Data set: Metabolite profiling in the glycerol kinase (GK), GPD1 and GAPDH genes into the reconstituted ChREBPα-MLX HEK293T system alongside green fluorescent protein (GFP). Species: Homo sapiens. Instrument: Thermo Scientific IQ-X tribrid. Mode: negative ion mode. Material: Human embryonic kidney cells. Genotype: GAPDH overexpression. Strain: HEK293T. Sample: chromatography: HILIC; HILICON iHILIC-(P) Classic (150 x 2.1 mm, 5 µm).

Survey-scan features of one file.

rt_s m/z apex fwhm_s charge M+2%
89 285.134 1.9e5 7 - -
89 299.186 1.9e5 7 1 -
89 283.155 1.9e5 6 - -
89 297.170 1.7e5 4 - -
89 229.181 1.7e5 6 - -
89 299.150 1.7e5 24 - -
89 136.891 1.6e5 13 - -
89 281.139 1.6e5 4 - -
89 269.175 1.5e5 4 - -
89 122.967 1.5e5 4 - -
89 135.945 1.5e5 88 - -
89 191.071 1.5e5 4 - -
89 283.118 1.4e5 18 - -
89 315.144 1.4e5 25 - -
89 165.055 1.4e5 4 - -
89 283.191 1.4e5 4 - -
89 297.134 1.4e5 7 - -
89 160.949 1.3e5 4 - -
89 313.165 1.3e5 12 - -
89 115.004 1.3e5 4 - -
89 247.082 1.2e5 4 - -
89 245.139 1.2e5 13 - -
89 241.071 1.2e5 4 - -
89 223.097 1.2e5 4 - -
89 197.154 1.1e5 4 - -
89 283.264 1.1e5 4 - -
89 299.113 1.0e5 18 - -
89 327.217 9.8e4 4 - -
89 313.129 9.7e4 18 - -
89 75.009 9.6e4 6 - -
89 271.191 9.6e4 6 - -
89 72.970 9.2e4 6 - -
89 327.144 9.0e4 13 - -
89 309.170 8.7e4 4 - -
89 182.931 8.6e4 4 - -
89 311.150 8.3e4 9 - -
89 95.980 8.0e4 16 - -
89 225.149 7.8e4 4 - -
89 327.181 7.2e4 7 - -
89 267.160 7.1e4 4 - -
89 169.098 7.1e4 85 - -
89 301.165 7.0e4 28 - -
89 257.176 6.8e4 9 - -
89 285.098 6.7e4 24 - -
89 295.118 6.7e4 6 - -
89 281.102 6.6e4 13 - -
89 117.929 6.3e4 4 - -
89 259.936 6.2e4 4 - -
89 325.165 6.0e4 6 - -
89 272.122 5.6e4 7 - -
89 137.940 5.6e4 16 - -
89 265.108 5.3e4 4 - -
89 341.160 5.3e4 22 - -
89 311.113 5.3e4 13 - -
89 287.186 5.1e4 4 - -
89 267.087 5.1e4 12 - -
89 135.895 5.0e4 13 - -
89 339.181 5.0e4 4 - -
89 343.140 4.9e4 18 - -
89 271.082 4.8e4 18 - -
89 309.134 4.8e4 7 - -
89 341.196 4.7e4 21 - -
89 325.129 4.6e4 16 - -
89 295.155 4.6e4 6 - -
89 323.150 4.5e4 6 - -
89 146.046 4.4e4 6 - -
89 371.171 4.3e4 7 - -
89 114.019 4.3e4 13 - -
89 355.176 4.0e4 21 - -
89 339.144 4.0e4 19 - -
89 279.123 3.9e4 6 - -
89 345.191 3.9e4 21 - -
89 118.957 3.8e4 10 - -
89 371.207 3.7e4 22 - -
89 122.025 3.7e4 6 - -
89 353.160 3.3e4 6 - -
89 369.155 3.1e4 12 - -
89 116.035 3.1e4 15 - -
89 343.176 3.1e4 28 - -
89 223.134 2.6e4 7 - -
89 355.139 2.6e4 13 - -
89 193.050 2.5e4 13 - -
89 385.186 2.3e4 7 - -
89 138.019 2.3e4 9 - -
90 199.134 1.6e5 7 - -
90 269.139 1.3e5 12 - -
90 267.123 9.9e4 10 - -
90 211.134 9.9e4 7 - -
90 183.139 9.8e4 6 - -
90 191.107 6.9e4 6 - -
90 285.170 5.6e4 25 - -
90 251.092 3.7e4 18 - -
90 387.202 2.7e4 13 - -
90 251.128 2.0e4 7 - -
92 167.107 1.7e5 10 - -
92 163.076 1.6e5 6 - -
92 388.155 1.4e5 7 1 -
92 239.129 1.4e5 9 - -
92 178.027 1.2e5 7 - -
92 169.123 8.6e4 10 - -
